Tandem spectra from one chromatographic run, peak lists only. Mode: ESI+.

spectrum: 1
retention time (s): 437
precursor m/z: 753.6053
m/z | rel. int.
362.277 | 100
361.274 | 89
392.292 | 67
612.540 | 65
393.295 | 62
485.284 | 11
735.546 | 10
484.282 | 7
294.316 | 5
295.319 | 5
203.179 | 5
307.298 | 5
308.301 | 4
751.158 | 4
269.226 | 4

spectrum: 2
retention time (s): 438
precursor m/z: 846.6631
m/z | rel. int.
788.613 | 100
184.071 | 24
705.589 | 4

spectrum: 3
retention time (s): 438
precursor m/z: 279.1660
m/z | rel. int.
98.976 | 100
149.023 | 65
159.031 | 55
158.996 | 27
201.046 | 26
219.089 | 12
219.054 | 10
205.085 | 7
173.051 | 4
158.011 | 3
121.029 | 3

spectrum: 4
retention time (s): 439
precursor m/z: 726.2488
m/z | rel. int.
585.533 | 100
337.274 | 73
363.289 | 66
709.357 | 18

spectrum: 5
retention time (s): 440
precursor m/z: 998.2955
m/z | rel. int.
355.072 | 100
445.117 | 77
429.101 | 74
371.092 | 73
371.115 | 38
429.087 | 34
963.227 | 22
963.289 | 22
519.132 | 21
415.038 | 19
503.096 | 16
503.114 | 16
355.096 | 15
372.121 | 14
281.058 | 13
341.031 | 4

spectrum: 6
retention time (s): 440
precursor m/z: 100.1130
m/z | rel. int.
55.057 | 100
100.114 | 94
83.087 | 87
58.068 | 6
53.043 | 5

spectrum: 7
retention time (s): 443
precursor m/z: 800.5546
m/z | rel. int.
184.073 | 100
800.550 | 39
185.075 | 14
782.659 | 6
757.511 | 5

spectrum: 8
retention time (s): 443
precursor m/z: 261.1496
m/z | rel. int.
98.975 | 100
201.063 | 39
99.980 | 35
140.001 | 16
158.998 | 15
159.996 | 13
141.040 | 11
244.189 | 11
174.102 | 6
159.911 | 6
116.982 | 5

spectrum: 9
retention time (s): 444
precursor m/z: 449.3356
m/z | rel. int.
449.338 | 100
59.063 | 65
419.310 | 8
350.350 | 8
88.113 | 5

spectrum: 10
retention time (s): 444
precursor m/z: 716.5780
m/z | rel. int.
339.289 | 100
378.277 | 61
325.275 | 52
575.531 | 36
392.288 | 22
353.313 | 20
601.506 | 15
280.298 | 10
575.573 | 10
364.272 | 10
698.547 | 8
294.315 | 7
462.303 | 6
404.283 | 6
135.120 | 5
327.294 | 5
609.248 | 3
385.010 | 3
557.535 | 3
404.292 | 3
313.268 | 3
476.311 | 3

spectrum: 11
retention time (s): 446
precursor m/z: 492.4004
m/z | rel. int.
102.128 | 100
492.404 | 53
475.299 | 19
363.171 | 15
419.237 | 11
307.105 | 7
149.024 | 5
391.288 | 4
100.112 | 4

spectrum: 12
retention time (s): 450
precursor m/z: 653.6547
m/z | rel. int.
653.653 | 100
88.113 | 40
548.521 | 9
264.267 | 9
548.542 | 8
548.582 | 5
577.453 | 4
566.556 | 4
651.546 | 3
612.472 | 2
597.447 | 2
298.282 | 2

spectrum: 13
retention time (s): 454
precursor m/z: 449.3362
m/z | rel. int.
449.338 | 100
59.063 | 59
419.309 | 2

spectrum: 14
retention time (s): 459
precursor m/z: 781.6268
m/z | rel. int.
390.309 | 100
389.304 | 90
640.569 | 44
392.291 | 41
393.295 | 33
763.571 | 9
513.315 | 7
512.309 | 5
294.322 | 4
779.086 | 4
295.314 | 3
663.460 | 3
307.301 | 3

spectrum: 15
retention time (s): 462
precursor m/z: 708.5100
m/z | rel. int.
708.508 | 100
663.452 | 50
607.389 | 28
495.263 | 17
551.325 | 17
439.193 | 4
648.519 | 3
593.527 | 2
607.432 | 2

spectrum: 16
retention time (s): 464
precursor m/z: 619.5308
m/z | rel. int.
619.524 | 100
601.508 | 14
601.530 | 12
527.473 | 11
337.274 | 6
325.277 | 2
338.270 | 2
545.490 | 2
617.550 | 2
339.317 | 2
405.380 | 2
339.296 | 2
429.387 | 1
383.349 | 1
345.305 | 1
599.582 | 1
339.278 | 1
309.245 | 1
517.429 | 1
509.469 | 1
509.501 | 1
285.158 | 1
277.253 | 1
263.238 | 1
189.163 | 1
97.102 | 1
545.512 | 1
135.122 | 1
379.337 | 1
147.119 | 1
317.236 | 1
287.298 | 1

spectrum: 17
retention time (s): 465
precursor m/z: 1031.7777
m/z | rel. int.
641.508 | 100
413.264 | 18
1031.789 | 14

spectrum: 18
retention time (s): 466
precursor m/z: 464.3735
m/z | rel. int.
447.112 | 100
74.097 | 61
343.024 | 34
342.001 | 20
413.813 | 15
431.090 | 11
73.050 | 9
149.012 | 4

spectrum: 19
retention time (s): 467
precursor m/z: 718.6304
m/z | rel. int.
718.621 | 100
603.531 | 27
100.113 | 12
313.269 | 6
701.514 | 5
184.072 | 4
658.486 | 4
577.541 | 3
341.305 | 3
406.319 | 2
319.201 | 2
716.349 | 2
392.297 | 1
701.410 | 1
611.234 | 1
327.286 | 1
320.190 | 1
716.255 | 1
658.464 | 1

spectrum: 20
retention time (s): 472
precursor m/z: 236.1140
m/z | rel. int.
159.065 | 100
236.115 | 66
180.111 | 15
219.130 | 13
194.094 | 9
117.051 | 7
152.082 | 7
113.061 | 7
194.136 | 6
98.975 | 5
158.022 | 5
152.046 | 4
219.107 | 4
86.098 | 4
180.137 | 4
57.073 | 3
99.051 | 3

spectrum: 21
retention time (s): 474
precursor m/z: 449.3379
m/z | rel. int.
449.338 | 100
59.063 | 61
350.349 | 3
420.314 | 3

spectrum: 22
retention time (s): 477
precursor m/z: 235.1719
m/z | rel. int.
235.170 | 100
179.104 | 15
86.098 | 11
57.074 | 5
218.112 | 4
173.076 | 2
123.042 | 2
218.102 | 1
163.088 | 1
57.083 | 1
95.084 | 1
174.082 | 1
83.050 | 1

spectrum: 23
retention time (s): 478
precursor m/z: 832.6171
m/z | rel. int.
832.618 | 100
472.350 | 10
691.613 | 6
184.074 | 5
446.344 | 5
387.301 | 4
359.247 | 4
361.272 | 4
474.383 | 4
772.462 | 2
413.308 | 2
474.366 | 2
829.980 | 2
776.568 | 2
387.281 | 2
647.613 | 2
604.530 | 2
776.515 | 1
700.478 | 1
691.594 | 1
385.273 | 1
341.016 | 1
446.367 | 1
133.099 | 1
119.078 | 1
238.116 | 1
776.552 | 1
691.565 | 1
618.505 | 1

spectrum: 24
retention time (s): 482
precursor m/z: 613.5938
m/z | rel. int.
578.520 | 100
340.291 | 24
314.274 | 22
313.273 | 18
339.288 | 16
596.530 | 6

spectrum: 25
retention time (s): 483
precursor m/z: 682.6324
m/z | rel. int.
682.624 | 100
665.455 | 81
88.113 | 35
600.498 | 16
496.280 | 14
609.411 | 12
88.121 | 10
664.635 | 9
664.605 | 8
552.324 | 7
600.529 | 7
665.503 | 6
497.276 | 6
592.374 | 6
665.611 | 4
608.398 | 4
553.323 | 4
553.346 | 4
245.091 | 2

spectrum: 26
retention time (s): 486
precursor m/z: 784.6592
m/z | rel. int.
784.668 | 100
749.628 | 59
579.531 | 44
483.369 | 36
184.071 | 32
511.409 | 27
667.530 | 16
707.493 | 14
227.123 | 14
728.561 | 12
601.545 | 12
663.525 | 11
767.662 | 7
643.583 | 7
782.105 | 5
337.285 | 5
728.542 | 5
724.471 | 5
339.291 | 5
390.284 | 4
587.548 | 3
140.067 | 3
725.511 | 3
483.398 | 3
88.113 | 3
724.564 | 3
724.486 | 3
643.621 | 3
468.272 | 2
365.293 | 2
348.357 | 2
339.274 | 2
326.241 | 2
725.486 | 2
724.517 | 2
313.267 | 2

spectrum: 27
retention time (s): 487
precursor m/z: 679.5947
m/z | rel. int.
679.598 | 100
59.064 | 15
662.584 | 4
88.113 | 3
280.263 | 2
580.640 | 2
577.505 | 2
59.087 | 1
89.116 | 1

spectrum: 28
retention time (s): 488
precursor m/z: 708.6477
m/z | rel. int.
708.644 | 100
88.113 | 88
663.472 | 20
413.267 | 13
368.173 | 7

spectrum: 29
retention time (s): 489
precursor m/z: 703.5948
m/z | rel. int.
59.063 | 100

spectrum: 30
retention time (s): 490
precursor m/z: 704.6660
m/z | rel. int.
704.665 | 100
59.063 | 11
644.526 | 5
702.405 | 3
100.113 | 1

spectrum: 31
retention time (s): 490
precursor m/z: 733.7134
m/z | rel. int.
733.711 | 100
88.115 | 24
674.153 | 3

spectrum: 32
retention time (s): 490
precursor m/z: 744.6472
m/z | rel. int.
744.640 | 100
603.537 | 96
643.526 | 61
100.116 | 49
184.070 | 44
430.345 | 38
709.507 | 16
629.559 | 15
343.191 | 15
344.205 | 11
684.559 | 11
629.536 | 10
83.090 | 4

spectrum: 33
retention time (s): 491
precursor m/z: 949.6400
m/z | rel. int.
949.654 | 100
889.620 | 41
876.557 | 13
219.174 | 13
838.678 | 12
932.592 | 11
255.139 | 10
889.567 | 10
820.474 | 8
837.658 | 8
889.657 | 7
311.198 | 7
864.686 | 6
876.530 | 6
876.594 | 3
778.615 | 3
199.077 | 2
839.684 | 2
837.718 | 2

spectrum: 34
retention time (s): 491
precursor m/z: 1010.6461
m/z | rel. int.
1010.656 | 100
950.631 | 19
838.666 | 5
837.661 | 3
954.590 | 2
950.680 | 2
413.272 | 2
778.621 | 1
979.582 | 1
433.303 | 1
319.005 | 1
219.172 | 1
270.189 | 1

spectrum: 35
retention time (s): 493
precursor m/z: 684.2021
m/z | rel. int.
684.200 | 100
429.087 | 24
341.019 | 16
355.071 | 13
221.087 | 5
281.049 | 5
400.989 | 2
207.030 | 2
415.032 | 1
667.219 | 1
489.043 | 1
616.179 | 1
207.048 | 1
475.016 | 1
267.001 | 1
666.611 | 1
324.984 | 1
147.064 | 1
675.461 | 1

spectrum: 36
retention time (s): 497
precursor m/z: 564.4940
m/z | rel. int.
564.491 | 100
165.055 | 93
435.345 | 77
491.402 | 72
547.465 | 44
547.488 | 35
221.121 | 34
519.471 | 32
529.466 | 31
123.047 | 23
183.063 | 14
547.422 | 14
193.001 | 13
361.186 | 12
463.415 | 8
547.391 | 8
547.339 | 7
147.039 | 6
547.380 | 6
137.064 | 5
179.109 | 5
491.450 | 5
435.379 | 5
277.174 | 4
120.976 | 4
231.180 | 3

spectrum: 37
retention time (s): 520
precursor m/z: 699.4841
m/z | rel. int.
699.490 | 100
601.516 | 25
579.536 | 18
681.652 | 6
639.169 | 4
370.122 | 4
296.101 | 4
221.078 | 4
295.102 | 3
207.031 | 3
663.640 | 3
682.234 | 3
282.052 | 3
444.137 | 3
369.117 | 2
222.094 | 2
281.047 | 2
221.090 | 1
682.206 | 1
538.525 | 1
147.066 | 1
447.243 | 1
208.029 | 1
521.131 | 1
222.081 | 1
369.132 | 1
362.276 | 1

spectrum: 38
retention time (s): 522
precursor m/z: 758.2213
m/z | rel. int.
758.217 | 100
281.051 | 14
503.104 | 10
341.017 | 7
429.089 | 7
355.069 | 5
415.037 | 5
184.073 | 4
221.084 | 3
326.966 | 2
207.032 | 1
147.065 | 1
295.108 | 1
755.786 | 1

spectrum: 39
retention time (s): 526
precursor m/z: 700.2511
m/z | rel. int.
700.249 | 100
640.158 | 28
364.255 | 18
602.516 | 15
295.104 | 12
371.116 | 11
281.052 | 10
580.536 | 10
221.080 | 10
683.224 | 9
369.125 | 8
207.042 | 7
297.097 | 7
222.091 | 6
580.509 | 6
296.095 | 6
209.024 | 5
283.040 | 5
445.147 | 4
640.199 | 4
296.109 | 3
523.134 | 3
282.049 | 3
147.063 | 3
337.285 | 3
173.130 | 2
602.552 | 2
593.190 | 2
580.557 | 2
369.107 | 2
341.016 | 2
337.269 | 2
337.302 | 2
149.131 | 2
148.066 | 2
121.102 | 2

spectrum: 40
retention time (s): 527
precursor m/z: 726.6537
m/z | rel. int.
726.658 | 100
88.113 | 31
337.270 | 24
708.685 | 10
585.519 | 5
390.285 | 5
363.283 | 4
691.585 | 3
379.296 | 3
336.121 | 3
390.266 | 3
363.303 | 2
310.296 | 2
690.677 | 2
390.304 | 2
364.263 | 2
709.609 | 1
137.133 | 1
495.429 | 1

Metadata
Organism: Homo sapiens
Material: plasma
Data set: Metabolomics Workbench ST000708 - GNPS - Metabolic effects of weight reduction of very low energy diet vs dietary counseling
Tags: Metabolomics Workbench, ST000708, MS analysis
